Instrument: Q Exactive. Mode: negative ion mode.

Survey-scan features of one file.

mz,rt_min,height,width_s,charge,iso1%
418.044,5.82,1.2e5,27,1,36
100.012,5.82,2.5e5,15,-,-
159.030,5.82,2.0e5,25,-,-
191.090,5.82,1.3e5,18,-,-
160.062,5.82,9.5e4,84,-,-
223.035,5.82,9.4e4,26,-,-
199.013,5.82,9.3e4,37,-,-
86.025,5.82,8.4e4,116,-,-
374.027,5.82,7.2e4,22,-,-
82.030,5.82,5.9e4,25,-,-
313.018,5.82,5.7e4,35,-,-
101.036,5.82,5.6e4,13,-,-
264.161,5.82,5.1e4,6,-,-
231.051,5.82,4.9e4,15,-,-
114.936,5.82,4.7e4,55,-,-
386.055,5.82,4.2e4,13,-,-
219.015,5.85,2.0e5,36,-,-
129.024,5.85,2.0e5,19,-,-
191.029,5.85,1.7e5,21,-,-
393.038,5.85,1.4e5,34,-,-
91.022,5.85,7.2e4,7,-,-
351.057,5.85,6.3e4,15,-,-
391.054,5.85,6.1e4,7,-,-
251.018,5.85,6.0e4,38,-,-
237.026,5.85,4.8e4,25,-,-
216.015,5.87,3.7e5,46,-,-
295.031,5.87,1.3e5,18,-,-
250.057,5.87,1.1e5,9,-,-
94.030,5.87,1.1e5,27,-,-
171.067,5.87,6.2e4,12,-,-
157.087,5.87,5.4e4,9,-,-
247.046,5.87,4.7e4,7,-,-
179.020,5.87,4.6e4,10,-,-
353.053,5.87,4.6e4,4,-,-
366.058,5.87,4.5e4,27,-,-
321.064,5.90,4.0e5,31,1,12
141.020,5.90,3.0e5,13,-,-
419.069,5.90,2.7e5,22,1,12
162.041,5.90,1.3e5,24,-,-
557.066,5.90,1.2e5,18,1,21
152.036,5.90,1.1e5,85,-,-
487.021,5.90,7.7e4,26,-,-
142.051,5.90,5.2e4,16,-,-
257.050,5.90,4.8e4,4,-,-
400.074,5.90,4.8e4,25,-,-
102.028,5.90,4.7e4,6,-,-
325.019,5.90,4.7e4,36,-,-
395.048,5.91,4.6e5,34,-,-
373.023,5.91,3.7e5,39,-,-
222.034,5.91,3.7e5,42,-,-
321.047,5.91,3.0e5,28,-,-
431.069,5.91,2.7e5,22,1,14
351.022,5.91,2.2e5,27,-,-
348.063,5.91,2.1e5,30,-,-
583.062,5.91,8.7e4,18,-,-
399.043,5.91,8.2e4,28,-,-
346.043,5.91,4.1e4,28,1,39
381.032,5.92,4.6e5,30,-,-
208.986,5.92,1.9e5,31,-,-
381.079,5.92,1.7e5,13,1,16
412.074,5.92,1.2e5,31,-,-
156.031,5.92,1.1e5,52,-,-
387.019,5.92,1.1e5,37,-,-
397.063,5.92,8.2e4,13,-,-
169.015,5.92,6.6e4,12,-,-
291.036,5.92,6.6e4,29,-,-
226.013,5.92,6.5e4,13,-,-
275.089,5.92,5.4e4,10,-,-
294.047,5.92,5.2e4,7,-,-
127.999,5.92,4.7e4,6,-,-
354.961,5.92,4.6e4,7,-,-
565.124,5.92,4.0e4,16,-,-
382.064,5.94,2.9e5,20,1,13
275.041,5.94,1.6e5,15,-,-
193.024,5.94,4.4e5,36,-,-
203.083,5.94,4.2e5,24,-,-
408.048,5.94,4.2e5,25,-,-
408.060,5.94,3.4e5,33,-,-
191.011,5.94,2.4e5,25,-,-
158.994,5.94,2.4e5,34,-,-
118.015,5.94,2.3e5,31,-,-
281.016,5.94,2.3e5,23,-,-
369.008,5.94,2.1e5,25,1,19
395.065,5.94,2.0e5,28,-,-
287.005,5.94,1.5e5,24,-,-
599.021,5.94,1.3e5,4,-,-
292.068,5.94,1.3e5,4,-,-
289.038,5.94,1.1e5,14,-,-
176.029,5.94,1.1e5,45,-,-
407.028,5.94,1.0e5,23,-,-
163.018,5.94,9.4e4,15,-,-
308.987,5.94,9.2e4,22,-,-
425.004,5.94,8.9e4,5,-,-
426.071,5.94,8.7e4,11,-,-
350.063,5.94,8.5e4,25,-,-
160.026,5.94,8.1e4,25,-,-
149.034,5.94,8.0e4,27,-,-
303.036,5.94,8.0e4,15,-,-
166.044,5.94,7.9e4,25,-,-
512.090,5.94,7.8e4,20,1,13
565.051,5.94,7.6e4,14,-,-
150.049,5.94,7.4e4,48,-,-
273.026,5.94,7.1e4,21,-,-
232.047,5.94,6.2e4,14,-,-
394.069,5.94,6.1e4,16,-,-
367.070,5.94,5.5e4,21,-,-
152.981,5.94,4.7e4,9,-,-
437.039,5.94,4.3e4,22,-,-
427.055,5.96,1.3e5,21,-,-
192.040,5.97,7.4e4,25,-,-
281.028,5.97,6.3e4,18,-,-
322.051,5.97,4.1e4,16,-,-
259.010,5.97,4.0e4,4,-,-
234.987,5.99,4.0e4,12,-,-
144.002,5.99,3.8e5,28,-,-
124.988,5.99,3.2e5,27,-,-
173.003,5.99,8.9e4,30,-,-
228.000,5.99,8.7e4,16,-,-
172.949,5.99,7.6e4,27,-,-
336.034,5.99,7.1e4,19,-,-
313.005,5.99,6.9e4,31,-,-
403.063,5.99,6.2e4,24,-,-
72.993,6.02,2.1e5,21,-,-
129.025,6.02,1.9e5,19,-,-
113.991,6.02,1.7e5,33,-,-
86.033,6.02,1.2e5,37,-,-
214.120,6.02,1.1e5,19,-,-
173.002,6.02,1.0e5,18,-,-
338.046,6.02,1.0e5,31,-,-
484.095,6.02,1.0e5,17,-,-
372.027,6.02,9.9e4,28,-,-
145.003,6.02,9.0e4,27,-,-
392.074,6.02,7.9e4,4,-,-
180.990,6.02,7.2e4,34,-,-
233.155,6.02,7.1e4,7,-,-
410.059,6.02,6.8e4,28,-,-
153.067,6.02,6.6e4,16,-,-
179.020,6.02,5.7e4,6,-,-
352.090,6.02,5.6e4,12,-,-
259.066,6.02,5.1e4,16,-,-
188.021,6.02,5.1e4,21,-,-
514.106,6.02,4.3e4,9,-,-
154.058,6.04,4.8e5,28,-,-
228.994,6.04,4.4e5,24,1,7
201.089,6.04,4.4e5,19,1,11
148.034,6.04,4.2e5,34,-,-
220.047,6.04,3.3e5,75,-,-
373.064,6.04,3.2e5,60,1,15
88.988,6.04,3.1e5,39,-,-
402.062,6.04,2.8e5,26,-,-
148.044,6.04,2.7e5,27,-,-
218.031,6.04,2.6e5,30,-,-
100.004,6.04,2.0e5,36,-,-
129.015,6.04,1.8e5,21,-,-
217.016,6.04,1.5e5,39,-,-
292.031,6.04,1.4e5,4,-,-
129.059,6.04,1.3e5,12,-,-
163.018,6.04,1.3e5,6,-,-
138.020,6.04,1.2e5,294,-,-
353.037,6.04,1.2e5,30,-,-
217.036,6.04,1.2e5,52,-,-
371.048,6.04,1.2e5,28,-,-
123.902,6.04,9.6e4,22,-,-
163.080,6.04,9.1e4,22,-,-
397.009,6.04,8.7e4,25,-,-
245.031,6.04,8.2e4,27,-,-
406.044,6.04,8.0e4,27,-,-
305.052,6.04,8.0e4,30,-,-
255.013,6.04,7.7e4,21,-,-
235.027,6.04,6.7e4,15,-,-
194.991,6.04,6.4e4,9,-,-
555.067,6.04,6.4e4,21,-,-
238.073,6.04,5.7e4,9,-,-
461.025,6.04,5.6e4,30,-,-
293.998,6.04,5.6e4,13,-,-
352.025,6.04,5.2e4,13,-,-
429.053,6.04,5.1e4,30,-,-
238.979,6.04,5.0e4,6,-,-
502.105,6.04,4.9e4,4,-,-
281.249,6.04,4.9e4,6,-,-
116.007,6.04,4.8e4,6,-,-
401.102,6.04,4.3e4,7,-,-
406.032,6.04,4.2e4,10,-,-
233.125,6.04,4.1e4,4,-,-
417.061,6.04,4.1e4,6,-,-
558.069,6.04,4.0e4,6,-,-
391.054,6.06,5.7e4,4,-,-
207.015,6.07,7.8e4,43,-,-
123.057,6.07,6.5e4,19,-,-
343.030,6.07,6.4e4,35,-,-
206.067,6.07,5.8e4,7,-,-
397.044,6.07,5.2e4,20,-,-
228.052,6.07,5.1e4,18,-,-
537.055,6.07,4.9e4,24,-,-
539.053,6.07,4.9e4,20,-,-
599.021,6.07,4.6e4,4,-,-
276.983,6.07,4.3e4,12,-,-
381.049,6.09,6.1e5,70,-,-
459.026,6.09,5.0e4,42,-,-
364.042,6.12,3.6e5,81,-,-
